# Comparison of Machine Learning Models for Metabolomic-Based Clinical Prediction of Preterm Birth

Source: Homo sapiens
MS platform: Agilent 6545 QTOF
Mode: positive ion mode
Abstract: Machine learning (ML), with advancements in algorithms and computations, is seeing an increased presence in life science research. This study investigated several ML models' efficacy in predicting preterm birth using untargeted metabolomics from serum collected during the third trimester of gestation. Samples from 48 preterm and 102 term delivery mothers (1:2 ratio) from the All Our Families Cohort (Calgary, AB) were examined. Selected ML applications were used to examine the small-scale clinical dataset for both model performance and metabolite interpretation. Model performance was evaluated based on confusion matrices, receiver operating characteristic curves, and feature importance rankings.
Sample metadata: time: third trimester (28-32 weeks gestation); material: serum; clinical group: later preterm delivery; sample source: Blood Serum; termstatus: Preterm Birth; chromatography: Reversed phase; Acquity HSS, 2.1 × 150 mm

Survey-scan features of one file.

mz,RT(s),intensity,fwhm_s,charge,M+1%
70.991,38,4.3e2,24,-,-
70.991,42,4.5e2,5,-,-
156.965,43,4.0e2,6,-,-
157.083,44,8.6e2,29,-,-
149.953,44,5.2e2,2,-,-
128.000,44,4.1e2,2,-,-
168.025,45,1.5e3,3,-,-
91.014,45,2.4e3,3,-,-
74.531,45,5.9e2,4,-,-
161.029,45,5.6e2,3,-,-
82.014,45,5.5e2,3,-,-
223.988,45,4.4e2,4,-,-
93.011,45,4.2e2,3,-,-
126.999,45,1.8e3,3,-,-
66.019,45,1.0e3,4,-,-
74.032,45,8.5e2,3,-,-
224.127,45,4.3e2,2,-,-
68.982,46,1.0e3,3,-,-
309.165,46,2.3e3,2,-,-
133.097,46,7.8e2,2,-,-
146.081,46,7.1e2,2,-,-
116.070,46,7.0e2,2,-,-
295.149,46,6.1e2,1,-,-
156.077,47,8.7e2,4,-,-
169.094,47,1.3e3,4,-,-
272.944,47,1.2e3,2,-,-
204.956,47,9.0e2,2,-,-
331.146,47,7.3e2,3,-,-
310.186,47,5.4e2,3,-,-
243.940,47,8.5e2,3,-,-
340.930,47,5.7e2,2,-,-
408.917,47,4.5e2,2,-,-
170.093,48,1.4e3,4,-,-
205.154,48,5.7e2,3,-,-
447.901,48,4.6e2,3,-,-
288.921,48,4.3e2,3,-,-
212.040,48,6.6e2,4,-,-
287.069,48,6.0e2,3,-,-
259.064,49,8.9e2,3,-,-
608.872,49,5.7e2,3,-,-
463.025,49,4.2e2,3,-,-
327.051,49,2.3e3,3,-,-
177.061,49,5.6e2,3,-,-
353.128,49,5.3e2,2,-,-
427.149,49,5.2e2,1,-,-
355.055,49,4.8e2,3,-,-
395.037,49,4.4e2,3,-,-
600.880,49,8.5e2,2,-,-
804.842,49,8.5e2,2,-,-
744.844,49,6.5e2,3,-,-
718.835,49,5.0e2,2,-,-
531.011,49,4.6e2,3,-,-
880.817,49,4.1e2,2,-,-
974.810,50,2.3e3,3,-,-
446.886,50,1.4e3,3,-,-
378.899,50,1.4e3,3,-,-
668.868,50,1.2e3,2,-,-
736.855,50,1.1e3,2,-,-
310.912,50,8.7e2,3,-,-
872.829,50,7.7e2,2,-,-
582.861,50,6.4e2,2,-,-
514.873,50,6.0e2,3,-,-
676.859,50,5.9e2,3,-,-
106.951,50,5.8e2,3,-,-
786.822,50,5.2e2,2,-,-
650.848,50,4.7e2,3,-,-
710.848,50,4.3e2,1,-,-
812.832,50,4.1e2,2,-,-
448.178,50,2.3e3,1,-,-
454.202,50,1.3e3,1,-,-
174.938,50,6.1e2,4,-,-
211.142,50,4.7e2,3,-,-
552.040,50,1.1e3,2,-,-
364.052,50,1.0e3,3,-,-
620.027,50,6.7e2,2,-,-
673.167,50,5.0e2,3,-,-
302.073,50,4.6e2,2,-,-
488.871,51,2.5e3,2,-,-
556.858,51,2.5e3,1,-,-
624.846,51,2.1e3,1,-,-
692.832,51,1.7e3,1,-,-
760.819,51,1.5e3,1,-,-
198.974,51,4.5e2,3,-,-
553.167,51,1.0e3,3,-,-
546.829,51,1.0e3,1,-,-
354.893,51,9.0e2,2,-,-
422.880,51,8.9e2,1,-,-
614.816,51,8.6e2,1,-,-
490.869,51,6.4e2,1,-,-
284.909,51,1.4e3,2,-,-
232.896,51,1.4e3,2,-,-
410.854,51,1.4e3,2,-,-
478.842,51,9.8e2,2,-,-
480.838,51,6.6e2,2,-,-
344.864,51,6.5e2,2,-,-
548.826,51,5.9e2,1,-,-
234.894,51,5.1e2,2,-,-
606.785,51,4.5e2,1,-,-
342.868,52,1.1e3,2,-,-
412.852,52,9.1e2,2,-,-
470.810,52,5.3e2,2,-,-
538.798,52,4.0e2,1,-,-
274.881,52,9.3e2,2,-,-
400.826,52,7.5e2,2,-,-
402.823,52,6.5e2,2,-,-
276.878,52,5.7e2,2,-,-
474.024,52,4.5e2,3,-,-
468.813,52,4.3e2,2,-,-
134.019,52,5.1e2,2,-,-
206.894,53,2.0e3,3,-,-
208.890,53,1.4e3,2,-,-
406.036,53,9.6e2,3,-,-
264.851,53,7.5e2,2,-,-
392.794,53,5.9e2,1,-,-
164.029,53,6.5e2,8,-,-
219.026,54,1.2e3,6,-,-
513.922,54,4.6e2,4,-,-
383.115,54,1.8e3,6,-,-
193.154,54,1.2e3,2,-,-
138.906,54,7.4e2,4,-,-
140.904,54,4.3e2,4,-,-
90.091,55,2.5e3,11,-,-
198.862,55,1.4e3,4,-,-
372.737,55,1.1e3,4,-,-
374.734,55,8.4e2,3,-,-
430.695,55,8.2e2,4,-,-
96.922,55,7.6e2,7,-,-
370.740,55,6.0e2,3,-,-
376.927,55,5.9e2,5,-,-
492.647,55,5.5e2,2,-,-
490.650,55,4.7e2,3,-,-
488.654,55,4.3e2,3,-,-
129.102,55,4.2e2,7,-,-
256.820,55,2.7e3,4,-,-
254.823,55,1.9e3,4,-,-
196.865,55,1.6e3,4,-,-
258.817,55,1.2e3,4,-,-
314.778,55,1.1e3,4,-,-
82.945,55,1.1e3,7,-,-
432.692,55,8.0e2,3,-,-
312.781,55,7.8e2,4,-,-
316.775,55,7.7e2,4,-,-
494.841,55,5.7e2,4,-,-
200.859,55,5.6e2,4,-,-
60.080,55,5.6e2,6,-,-
548.609,55,4.5e2,3,-,-
376.731,55,4.4e2,3,-,-
396.008,55,1.3e3,6,-,-
318.968,55,9.8e2,6,-,-
156.042,55,7.7e2,3,-,-
152.022,55,7.5e2,3,-,-
249.106,55,6.2e2,7,-,-
299.243,55,5.0e2,6,-,-
339.053,55,4.7e2,8,-,-
316.110,55,4.1e2,10,-,-
272.793,55,4.0e2,2,-,-
154.059,56,1.3e3,3,-,-
455.963,56,7.7e2,5,-,-
453.966,56,7.4e2,6,-,-
320.966,56,6.5e2,6,-,-
340.046,56,2.0e3,7,-,-
160.036,56,1.0e3,6,-,-
74.097,56,9.8e2,4,-,-
398.005,56,8.1e2,6,-,-
378.924,56,5.6e2,6,-,-
261.011,57,1.1e3,6,-,-
191.040,57,1.1e3,7,-,-
237.051,57,5.2e2,5,-,-
140.105,57,4.5e2,5,-,-
271.213,58,1.6e3,3,-,-
214.141,58,1.6e3,3,-,-
169.058,58,1.0e3,11,-,-
273.211,58,4.9e2,4,-,-
162.050,58,8.0e2,3,-,-
215.176,58,6.0e2,4,-,-
99.092,58,5.3e2,3,-,-
365.300,58,4.0e2,3,-,-
203.140,58,1.6e3,6,-,-
166.085,58,1.5e3,7,-,-
143.118,58,1.1e3,4,-,-
302.126,58,9.1e2,6,-,-
153.103,58,8.0e2,4,-,-
208.154,58,6.5e2,6,-,-
230.063,58,6.3e2,8,-,-
291.068,58,6.0e2,8,-,-
208.094,58,5.4e2,7,-,-
278.158,58,4.5e2,7,-,-
186.112,59,2.5e3,8,-,-
154.085,59,2.2e3,6,-,-
176.128,59,1.5e3,7,-,-
276.216,59,1.1e3,3,-,-
172.133,59,7.0e2,4,-,-
178.086,59,6.0e2,5,-,-
145.105,59,5.3e2,8,-,-
156.100,59,4.5e2,4,-,-
216.073,59,4.2e2,7,-,-
188.128,59,2.1e3,8,-,-
158.154,59,1.7e3,6,-,-
208.069,59,1.6e3,8,-,-
116.107,59,9.3e2,4,-,-
